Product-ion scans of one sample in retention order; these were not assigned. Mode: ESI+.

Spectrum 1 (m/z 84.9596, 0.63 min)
56.965 100
67.054 43
70.942 20
84.959 79

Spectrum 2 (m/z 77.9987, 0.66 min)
56.965 28
61.011 36
62.990 6
63.998 100

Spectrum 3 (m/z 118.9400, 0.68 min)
55.935 9
56.942 75
56.965 4
72.937 76
74.953 30
75.026 11
88.004 5
90.948 25
91.054 100
100.932 5
100.957 4
102.013 5
113.963 11
115.964 17
118.943 14

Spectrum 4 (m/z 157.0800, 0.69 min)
54.947 6
69.070 7
70.942 11
72.937 6
74.938 8
78.997 8
95.973 27
97.064 4
106.992 8
111.968 100
113.963 10
114.966 4
115.964 36
125.984 6
139.963 13
157.083 31

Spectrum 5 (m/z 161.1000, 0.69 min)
56.942 11
72.937 18
75.026 4
84.960 31
97.969 29
98.961 9
98.969 5
99.969 13
113.964 100
114.965 18
115.963 5
117.979 8
118.032 5
127.979 5
133.065 12
141.958 10

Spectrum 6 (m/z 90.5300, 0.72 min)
56.965 71
61.007 7
65.039 15
70.013 9
70.980 5
72.081 8
72.937 100

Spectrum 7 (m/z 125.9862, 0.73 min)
56.965 9
67.054 8
67.935 29
71.929 8
72.937 19
79.054 12
80.993 18
81.033 10
81.070 34
83.049 7
84.938 15
84.960 100
85.945 23
89.940 47
90.903 8
99.003 7
107.950 8
108.961 13
109.028 11
109.065 11
109.101 11
111.021 6

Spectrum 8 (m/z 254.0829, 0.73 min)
75.026 7
113.964 32
116.841 6
169.933 11
190.873 8
195.912 75
203.882 7
212.037 40
213.922 100
218.868 7
231.934 9
235.870 10

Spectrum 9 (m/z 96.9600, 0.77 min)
55.054 6
56.965 100
60.987 9
61.007 22
69.033 15
70.012 23
70.942 32
71.940 5
72.937 13
77.001 24
78.997 22
79.054 16
86.006 8
88.952 5

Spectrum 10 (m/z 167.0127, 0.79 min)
59.049 5
73.065 11
84.960 100
105.963 12
108.961 6
111.020 6
113.940 4
125.964 4
125.986 5
126.972 8
142.967 4
149.023 6
149.045 4

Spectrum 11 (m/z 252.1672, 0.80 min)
59.049 24
69.995 7
101.060 11
105.033 11
113.963 13
120.057 100
121.060 12
149.023 84
152.047 8
163.075 9
164.077 8
177.814 7
212.037 53

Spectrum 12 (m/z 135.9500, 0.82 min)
56.942 28
72.937 28
73.065 100
74.068 7
74.953 26
89.059 18
90.948 14
100.932 8
118.942 12

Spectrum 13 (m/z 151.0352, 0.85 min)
68.982 25
73.065 9
82.014 52
83.014 5
86.993 12
89.060 6
100.024 7
110.009 100
111.009 12
114.987 11
128.019 24
132.998 4

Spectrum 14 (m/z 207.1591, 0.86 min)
59.049 20
73.065 76
84.960 100
113.963 14
116.963 10
125.986 22
133.016 5
145.035 9
160.990 15
164.970 20
165.970 23
166.967 13
182.981 5
183.981 5
184.082 4
188.083 9
189.079 12

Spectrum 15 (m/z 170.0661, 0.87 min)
68.982 6
82.014 18
83.014 4
84.011 5
110.009 100
111.009 33
112.006 33
128.019 28
129.021 9
130.016 8

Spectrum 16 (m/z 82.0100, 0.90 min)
53.019 11
58.998 13
62.024 52
67.022 4
69.032 3
71.029 53
78.037 3
82.014 100

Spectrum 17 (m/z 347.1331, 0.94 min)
75.026 78
93.037 8
117.073 11
172.979 10
182.962 34
183.964 9
200.973 100
201.974 23
202.971 10
214.989 8
218.983 41
219.984 9
235.009 18
241.954 7
242.952 6
268.949 6
286.219 42
287.222 12
296.943 9
304.229 19
305.233 7
314.953 11

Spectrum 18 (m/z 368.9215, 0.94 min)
84.959 8
98.111 5
115.927 6
182.963 13
198.940 29
200.939 9
200.973 100
201.974 26
202.971 13
213.916 8
216.951 25
218.984 36
219.985 8
220.981 12
231.926 11
240.953 14
242.952 8
282.896 8

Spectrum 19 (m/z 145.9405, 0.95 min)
68.982 14
82.014 28
86.993 10
100.024 4
110.008 100
111.009 9
128.019 20

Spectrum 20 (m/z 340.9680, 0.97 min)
200.973 21
201.974 6
202.971 20
243.912 10
255.056 16
271.906 100
272.904 46
272.933 4
273.067 22
276.899 7
277.002 5
289.917 7
316.355 4

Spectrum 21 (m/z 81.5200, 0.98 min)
53.019 33
58.998 29
62.024 94
67.022 9
69.032 4
71.029 100
78.037 10

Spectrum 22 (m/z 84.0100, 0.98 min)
54.018 11
58.998 5
59.999 7
60.995 18
62.024 5
63.023 50
71.029 7
72.028 51
79.036 2
82.014 24
84.011 100

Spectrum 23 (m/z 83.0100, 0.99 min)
53.019 38
54.018 7
58.998 30
59.999 7
60.995 6
62.024 99
63.023 19
67.022 8
69.032 5
71.029 100
72.028 21
78.037 10

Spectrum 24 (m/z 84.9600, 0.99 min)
56.965 60
58.998 5
60.995 10
62.024 20
63.023 9
67.021 5
68.982 6
71.029 40
82.014 100
83.015 22
84.960 51

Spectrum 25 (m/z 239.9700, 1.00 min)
84.960 40
105.034 5
163.075 5
170.945 17
178.917 4
198.940 100
199.941 8
202.971 9
216.950 56
217.953 5
234.961 7

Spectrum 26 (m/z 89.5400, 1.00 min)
56.965 100
60.958 4
61.007 9
70.013 9
70.980 8
71.940 11
72.081 10
82.014 17

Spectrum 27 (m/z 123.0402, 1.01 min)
68.982 100
69.983 14
82.014 42
83.014 5
86.993 53
87.993 7
100.024 5

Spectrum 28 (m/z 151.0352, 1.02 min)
66.019 7
68.982 39
69.983 4
82.014 51
83.014 6
86.993 12
100.024 5
110.009 100
111.009 12
114.987 19
128.019 16
132.998 4

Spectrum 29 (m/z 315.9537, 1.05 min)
136.889 7
149.060 13
182.902 9
182.962 29
183.098 7
198.939 8
200.973 100
201.974 26
202.970 13
207.055 6
218.984 40
219.985 6
228.986 9
231.925 12
247.037 8
292.065 7

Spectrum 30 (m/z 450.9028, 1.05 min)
172.979 4
182.963 33
184.960 12
198.940 18
200.973 100
201.974 19
202.970 32
216.951 11
218.983 38
219.984 9
220.981 11
296.943 13
298.942 4
299.942 5
314.953 14
316.955 4

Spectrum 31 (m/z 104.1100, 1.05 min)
68.982 100
86.993 25
104.107 24

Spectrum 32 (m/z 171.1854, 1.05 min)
70.980 5
84.011 15
84.960 15
111.009 9
112.006 100
130.017 25
131.019 8
171.185 24

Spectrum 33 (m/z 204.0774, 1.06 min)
85.013 40
86.014 8
87.011 6
96.972 5
103.024 11
129.039 25
130.041 7
131.019 10
131.055 16
132.056 4
140.961 9
157.071 28
158.072 10
159.067 4
175.081 100
176.083 38
177.078 17
187.081 17
204.078 53

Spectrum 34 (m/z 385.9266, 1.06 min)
66.069 4
84.960 6
115.123 30
182.963 37
198.940 45
200.937 5
200.973 100
201.897 5
201.975 12
202.971 25
213.915 36
214.917 11
214.989 8
216.951 24
218.950 6
218.984 37
220.981 5
229.894 12
231.926 60
271.051 21
289.062 9
326.380 5

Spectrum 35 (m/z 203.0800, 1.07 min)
85.013 14
103.024 2
129.039 6
131.055 4
157.071 15
175.081 46
176.083 5
203.076 100

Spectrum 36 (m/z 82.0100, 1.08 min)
53.019 15
58.998 14
62.024 44
67.021 4
69.032 2
71.029 49
78.037 4
82.014 100

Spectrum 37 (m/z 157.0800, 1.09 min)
56.965 11
66.019 4
68.982 30
69.983 8
70.980 9
82.014 59
83.014 17
84.011 20
86.993 9
100.024 6
110.009 100
110.071 19
111.009 39
111.968 5
112.006 40
114.988 4
128.019 20
129.020 9
130.017 9
157.083 23

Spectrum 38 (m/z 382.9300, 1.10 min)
182.963 36
183.964 7
184.961 10
198.940 32
200.937 5
200.973 100
201.973 29
202.970 40
203.972 5
214.917 6
216.950 17
218.948 6
218.984 24
219.985 8
220.981 20
232.926 6
238.198 5
240.953 10
271.907 8
296.943 6
314.953 8
354.932 5

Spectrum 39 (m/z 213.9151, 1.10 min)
84.009 17
84.960 100
102.020 4
111.055 14
125.986 30
152.118 14
154.967 34
155.018 18
170.128 19
172.978 87
173.030 20
173.066 12
173.978 11
186.994 4
190.989 43
191.989 4
196.082 5
197.065 4

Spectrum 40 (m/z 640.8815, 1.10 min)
182.963 47
198.940 12
200.972 77
201.974 18
202.971 15
216.950 10
218.983 18
219.985 9
270.947 8
296.942 77
297.944 48
298.939 51
314.952 100
315.953 57
316.950 64
328.967 10
332.963 30
333.964 14
410.921 27
411.924 29
412.922 40
423.170 9

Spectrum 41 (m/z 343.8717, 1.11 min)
75.026 7
84.960 9
162.076 7
163.077 9
170.945 9
182.962 13
198.940 51
200.973 80
201.974 9
202.971 13
216.951 40
218.983 25
219.984 6
245.908 7
256.060 6
256.931 100
273.905 37
274.901 14
274.943 9
275.066 9
280.897 10
284.926 13

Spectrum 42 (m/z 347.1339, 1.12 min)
75.026 33
172.979 6
182.962 29
198.940 7
200.973 100
201.974 27
202.970 14
214.917 8
214.988 8
218.983 44
219.985 6
220.982 8
223.989 8
240.953 11
241.954 9
242.951 9
282.895 5
286.219 20
296.943 8
304.231 7
314.954 11

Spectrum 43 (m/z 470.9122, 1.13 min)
182.962 23
198.939 45
199.941 8
200.939 10
200.973 100
201.974 23
202.971 9
214.918 7
216.950 38
218.949 11
218.984 33
232.925 8
287.882 18
296.942 38
297.945 11
312.920 8
314.952 56
315.953 30
316.951 11
332.964 10
356.931 9
374.942 9

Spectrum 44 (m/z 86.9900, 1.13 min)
56.965 100
61.007 8
68.982 84
69.983 7
71.940 7
86.992 12

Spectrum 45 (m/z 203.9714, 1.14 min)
60.081 5
70.065 6
85.013 35
85.028 26
86.014 6
96.972 5
103.024 9
129.039 21
130.041 4
131.018 4
131.055 14
140.962 8
157.071 25
158.072 7
175.081 100
176.083 27
177.078 6
187.082 5

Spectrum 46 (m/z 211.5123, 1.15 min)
81.033 21
86.992 9
88.952 6
105.033 7
109.028 11
109.076 100
109.101 5
110.008 21
123.117 5
124.024 34
129.003 6
129.014 11
142.034 13
146.981 6
147.050 10
149.060 29
150.062 6
152.056 7
168.149 28
170.065 8
171.014 12
171.050 19

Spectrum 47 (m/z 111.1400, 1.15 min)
56.965 100
61.007 57
70.013 63
70.065 5
70.980 6
79.018 29
82.014 9
84.011 4

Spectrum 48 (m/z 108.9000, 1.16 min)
56.965 21
61.007 18
68.982 100
70.013 22
71.940 40
72.937 28
74.029 18
79.018 10
82.014 75
83.034 23
85.013 61
86.014 4
86.993 22
87.011 11
88.004 8
100.024 9
103.024 11

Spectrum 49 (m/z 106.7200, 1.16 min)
69.983 53
70.980 100
87.993 19
88.990 39

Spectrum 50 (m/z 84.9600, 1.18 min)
56.965 100
58.998 10
60.995 7
62.024 26
63.023 8
68.982 9
71.029 12
72.028 11
80.019 6
82.014 87
83.014 15
83.069 5
84.960 81

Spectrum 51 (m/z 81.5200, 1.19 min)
53.019 28
58.998 29
62.024 95
67.022 12
69.032 5
71.029 100
78.037 10

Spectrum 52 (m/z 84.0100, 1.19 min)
54.018 14
58.998 3
59.999 11
60.995 19
62.024 5
63.023 48
68.020 5
70.030 3
71.029 9
72.028 54
79.035 4
82.014 28
84.011 100

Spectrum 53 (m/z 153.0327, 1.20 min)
68.016 4
68.982 5
69.983 16
70.980 39
71.940 7
82.014 8
83.014 19
84.011 53
87.993 7
88.990 17
99.935 15
102.022 6
110.009 8
111.009 39
112.006 100
112.967 9
115.988 10
116.985 28
129.020 8
130.017 21
134.995 8

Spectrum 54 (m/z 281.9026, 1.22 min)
84.960 24
113.951 13
131.961 10
178.916 21
196.928 41
198.940 100
199.941 23
200.938 8
212.922 9
216.950 74
217.953 12
218.948 4
222.907 21
230.966 7
236.009 26
237.006 9
240.917 55
240.954 8
254.019 18
254.933 4
258.928 8
263.062 12

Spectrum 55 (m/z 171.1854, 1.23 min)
70.980 5
84.011 14
84.960 17
86.096 5
109.959 7
111.009 9
112.006 100
113.009 5
115.123 5
130.017 28
131.019 13
171.185 94

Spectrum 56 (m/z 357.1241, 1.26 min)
70.065 7
127.086 6
161.096 24
175.058 24
176.119 6
177.091 10
205.069 100
213.044 14
223.066 23
235.066 14
249.081 11
249.185 18
250.188 7
265.076 9
279.092 8
357.123 91

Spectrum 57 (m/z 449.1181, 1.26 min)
98.975 7
158.996 4
161.012 9
221.033 100
222.036 5
239.043 21
267.038 71
403.112 27

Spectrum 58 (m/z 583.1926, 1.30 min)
223.066 10
265.076 100
266.078 9
279.056 10
281.071 40
282.072 5
293.071 21
317.071 14
383.103 70
384.107 8

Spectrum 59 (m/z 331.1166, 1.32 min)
84.044 12
102.055 4
104.107 16
130.050 15
148.060 17
184.063 100

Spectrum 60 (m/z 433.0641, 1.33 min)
98.984 11
104.107 13
114.948 11
132.958 12
169.966 11
173.961 10
184.064 23
199.977 13
223.066 12
236.009 9
237.005 100
238.008 8
251.061 58
254.018 9
255.016 60
297.026 38
309.026 9
312.013 22
313.019 12
322.034 23
387.134 51
415.052 8

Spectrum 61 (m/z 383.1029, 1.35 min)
69.033 33
83.049 9
104.107 17
111.044 6
129.054 7
147.065 15
165.076 9
184.064 46
185.065 19
193.054 10
194.071 100
195.072 6
199.216 13
202.059 84
203.052 7
205.056 6
209.049 10
223.066 14
265.076 31
281.072 9
293.073 8
383.102 7

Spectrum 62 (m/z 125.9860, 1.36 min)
55.018 5
67.054 8
67.935 6
69.033 73
71.049 5
79.054 19
81.033 65
81.070 46
83.049 7
84.960 64
85.028 5
85.065 7
88.026 5
88.990 8
89.940 7
96.015 14
97.028 100
98.975 9
108.045 7
109.028 40
109.065 16
109.101 24

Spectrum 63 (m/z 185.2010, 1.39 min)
86.096 4
104.107 100
105.110 17
185.201 36

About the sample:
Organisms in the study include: Bacteria, Fungi
Instrument: Q Exactive Plus
Method: reverse phase LC-MS/MS, Q Exactive Plus
Extract: ethanol swab extract
Material: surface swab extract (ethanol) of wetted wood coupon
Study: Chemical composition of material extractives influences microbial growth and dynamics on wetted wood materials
